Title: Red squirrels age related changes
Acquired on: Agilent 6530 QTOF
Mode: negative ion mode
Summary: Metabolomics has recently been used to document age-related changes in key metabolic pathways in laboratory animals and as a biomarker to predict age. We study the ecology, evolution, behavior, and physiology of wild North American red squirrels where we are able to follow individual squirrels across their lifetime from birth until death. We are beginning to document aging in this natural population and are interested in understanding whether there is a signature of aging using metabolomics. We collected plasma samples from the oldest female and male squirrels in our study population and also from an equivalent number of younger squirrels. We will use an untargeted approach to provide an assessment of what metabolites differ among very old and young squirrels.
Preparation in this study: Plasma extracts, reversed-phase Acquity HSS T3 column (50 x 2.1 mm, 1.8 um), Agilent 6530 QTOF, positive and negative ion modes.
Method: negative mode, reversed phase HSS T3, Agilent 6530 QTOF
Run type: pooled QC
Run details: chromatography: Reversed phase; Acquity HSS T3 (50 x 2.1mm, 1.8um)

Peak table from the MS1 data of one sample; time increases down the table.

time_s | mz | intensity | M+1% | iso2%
32 | 310.930 | 6.3e3 | - | -
32 | 102.957 | 4.2e3 | - | -
32 | 492.898 | 3.4e3 | - | -
32 | 560.884 | 3.1e3 | - | -
32 | 472.914 | 1.7e3 | - | -
32 | 540.901 | 1.6e3 | - | -
32 | 832.845 | 1.5e3 | - | -
32 | 770.866 | 8.3e3 | - | -
32 | 514.893 | 7.4e3 | - | -
32 | 582.880 | 7.0e3 | - | -
32 | 446.905 | 6.3e3 | - | -
32 | 786.842 | 4.2e3 | - | -
32 | 349.061 | 2.7e3 | - | -
32 | 704.881 | 2.4e3 | - | -
32 | 748.871 | 2.2e3 | - | -
32 | 199.069 | 1.9e3 | - | -
32 | 716.849 | 1.3e3 | - | -
33 | 782.846 | 2.9e3 | - | -
33 | 674.980 | 2.8e3 | - | -
33 | 721.864 | 1.9e3 | - | -
33 | 332.922 | 7.0e3 | - | -
33 | 400.909 | 6.8e3 | - | -
34 | 128.960 | 1.5e3 | - | -
34 | 580.869 | 7.9e3 | - | -
35 | 540.752 | 8.0e3 | - | -
35 | 608.737 | 7.4e3 | - | -
35 | 412.808 | 6.8e3 | - | -
35 | 538.754 | 5.6e3 | - | -
35 | 610.735 | 5.3e3 | - | -
35 | 358.844 | 5.2e3 | - | -
35 | 484.790 | 5.1e3 | - | -
35 | 416.803 | 4.5e3 | - | -
35 | 498.769 | 2.4e3 | - | -
35 | 160.915 | 8.4e3 | - | -
35 | 530.723 | 6.3e3 | - | -
35 | 348.815 | 6.2e3 | - | -
35 | 470.767 | 5.4e3 | - | -
35 | 532.721 | 5.2e3 | - | -
35 | 474.761 | 5.1e3 | - | -
36 | 334.792 | 6.8e3 | - | -
36 | 96.923 | 6.0e3 | - | -
36 | 162.912 | 5.1e3 | - | -
37 | 900.517 | 1.9e3 | - | -
37 | 119.906 | 2.8e3 | - | -
37 | 110.861 | 1.3e3 | - | -
39 | 108.864 | 2.0e3 | - | -
40 | 957.969 | 4.6e3 | 23 | -
41 | 533.171 | 5.6e3 | - | -
41 | 162.839 | 5.5e3 | - | -
41 | 162.977 | 5.0e3 | - | -
41 | 401.958 | 4.9e3 | - | -
41 | 324.094 | 4.8e3 | - | -
41 | 351.058 | 4.3e3 | - | -
41 | 550.964 | 3.3e3 | - | -
41 | 169.010 | 3.2e3 | - | -
41 | 497.005 | 3.2e3 | - | -
41 | 387.114 | 2.8e3 | - | -
41 | 611.142 | 2.7e3 | - | -
41 | 294.066 | 2.3e3 | - | -
41 | 164.836 | 1.8e3 | - | -
41 | 496.005 | 1.7e3 | - | -
41 | 373.040 | 1.6e3 | - | -
42 | 146.078 | 7.2e3 | - | -
42 | 163.058 | 5.9e3 | - | -
42 | 126.020 | 4.9e3 | - | -
42 | 160.062 | 4.7e3 | - | -
42 | 326.760 | 3.0e3 | - | -
42 | 201.989 | 2.2e3 | - | -
42 | 486.144 | 2.1e3 | - | -
42 | 96.923 | 1.9e3 | - | -
42 | 288.928 | 1.7e3 | - | -
42 | 220.939 | 1.3e3 | - | -
42 | 116.035 | 7.8e3 | - | -
42 | 188.057 | 6.8e3 | - | -
42 | 140.996 | 5.8e3 | - | -
42 | 266.804 | 5.7e3 | - | -
42 | 270.799 | 5.3e3 | - | -
42 | 282.917 | 5.1e3 | - | -
42 | 116.070 | 4.5e3 | - | -
42 | 267.070 | 4.4e3 | - | -
42 | 982.991 | 2.5e3 | - | -
42 | 272.795 | 2.1e3 | - | -
43 | 146.963 | 3.5e3 | - | -
43 | 158.045 | 3.5e3 | - | -
43 | 340.874 | 3.0e3 | - | -
43 | 57.036 | 2.4e3 | - | -
43 | 142.994 | 2.4e3 | - | -
43 | 322.997 | 2.2e3 | - | -
43 | 115.999 | 1.7e3 | - | -
43 | 402.988 | 7.8e3 | - | -
43 | 174.040 | 7.6e3 | - | -
43 | 308.935 | 4.8e3 | - | -
43 | 388.874 | 4.0e3 | - | -
43 | 460.947 | 3.6e3 | - | -
43 | 286.936 | 2.7e3 | - | -
43 | 555.116 | 2.4e3 | - | -
43 | 446.833 | 1.6e3 | - | -
43 | 464.075 | 1.4e3 | - | -
44 | 330.916 | 7.0e3 | - | -
44 | 306.938 | 5.9e3 | - | -
44 | 201.802 | 4.4e3 | - | -
44 | 213.002 | 4.1e3 | - | -
44 | 386.878 | 3.7e3 | - | -
44 | 616.998 | 3.1e3 | - | -
44 | 564.911 | 2.5e3 | - | -
44 | 193.816 | 2.1e3 | - | -
44 | 464.967 | 2.0e3 | - | -
44 | 423.035 | 1.9e3 | - | -
44 | 613.078 | 1.8e3 | - | -
44 | 500.957 | 1.4e3 | - | -
44 | 855.029 | 7.4e3 | 30 | -
44 | 877.011 | 6.1e3 | - | -
44 | 506.951 | 5.7e3 | - | -
44 | 684.983 | 5.4e3 | 19 | -
44 | 442.985 | 2.7e3 | - | -
44 | 508.952 | 2.2e3 | - | -
44 | 898.995 | 2.0e3 | - | -
44 | 635.011 | 2.0e3 | - | -
44 | 315.886 | 1.9e3 | - | -
44 | 317.884 | 1.6e3 | - | -
44 | 920.976 | 1.5e3 | - | -
44 | 558.005 | 1.5e3 | 37 | -
44 | 351.864 | 1.4e3 | - | -
44 | 353.860 | 1.3e3 | - | -
44 | 678.978 | 1.3e3 | - | -
44 | 358.040 | 1.3e3 | - | -
45 | 546.961 | 8.0e3 | 18 | -
45 | 302.998 | 6.1e3 | - | -
45 | 760.969 | 5.5e3 | 22 | -
45 | 738.988 | 4.3e3 | - | -
45 | 782.952 | 2.6e3 | - | -
45 | 279.909 | 2.4e3 | - | -
45 | 538.987 | 1.9e3 | - | -
45 | 996.963 | 1.9e3 | - | -
45 | 833.047 | 1.7e3 | - | -
45 | 590.930 | 1.7e3 | - | -
45 | 517.004 | 1.6e3 | - | -
45 | 333.043 | 1.5e3 | - | -
45 | 804.943 | 1.3e3 | - | -
45 | 347.024 | 5.6e3 | - | -
45 | 324.979 | 3.5e3 | - | -
45 | 568.945 | 3.2e3 | - | -
45 | 666.913 | 1.8e3 | - | -
45 | 644.926 | 1.5e3 | - | -
46 | 430.921 | 2.8e3 | - | -
46 | 369.004 | 2.5e3 | - | -
46 | 260.023 | 2.8e3 | - | -
46 | 354.934 | 2.7e3 | - | -
46 | 412.895 | 2.0e3 | - | -
46 | 195.048 | 1.6e3 | - | -
46 | 390.983 | 1.5e3 | - | -
46 | 452.904 | 1.3e3 | - | -
47 | 156.916 | 2.4e3 | - | -
47 | 259.007 | 1.8e3 | - | -
47 | 154.918 | 5.8e3 | - | -
47 | 151.007 | 3.5e3 | - | -
47 | 149.044 | 2.7e3 | - | -
47 | 176.992 | 1.5e3 | - | -
48 | 133.118 | 2.0e3 | - | -
48 | 234.860 | 1.9e3 | - | -
48 | 212.876 | 1.7e3 | - | -
48 | 134.865 | 1.4e3 | - | -
48 | 212.955 | 2.2e3 | - | -
48 | 171.005 | 2.0e3 | - | -
48 | 102.956 | 1.5e3 | - | -
48 | 176.901 | 1.5e3 | - | -
48 | 313.066 | 1.5e3 | - | -
49 | 112.986 | 6.8e3 | - | -
49 | 164.947 | 5.0e3 | - | -
49 | 148.042 | 5.0e3 | - | -
49 | 252.963 | 3.5e3 | - | -
49 | 154.998 | 2.4e3 | - | -
49 | 206.002 | 1.3e3 | - | -
49 | 115.004 | 4.5e3 | - | -
49 | 274.946 | 1.6e3 | - | -
49 | 132.867 | 1.4e3 | - | -
49 | 236.857 | 1.3e3 | - | -
50 | 166.017 | 4.1e3 | - | -
50 | 199.023 | 4.4e3 | - | -
50 | 215.886 | 2.9e3 | - | -
50 | 245.030 | 2.1e3 | - | -
51 | 213.888 | 3.7e3 | - | -
51 | 371.010 | 2.4e3 | - | -
51 | 146.077 | 3.3e3 | - | -
51 | 260.995 | 2.6e3 | - | -
51 | 149.040 | 2.1e3 | - | -
51 | 256.042 | 1.9e3 | - | -
51 | 255.986 | 1.9e3 | - | -
51 | 85.030 | 1.8e3 | - | -
51 | 260.875 | 1.2e3 | - | -
52 | 258.997 | 6.9e3 | - | -
52 | 146.044 | 6.3e3 | - | -
52 | 320.987 | 4.9e3 | - | -
52 | 303.034 | 4.7e3 | - | -
52 | 425.067 | 1.9e3 | - | -
52 | 342.970 | 2.1e3 | - | -
52 | 325.014 | 1.6e3 | - | -
52 | 134.866 | 1.6e3 | - | -
52 | 247.047 | 1.2e3 | - | -
53 | 186.043 | 8.3e3 | - | -
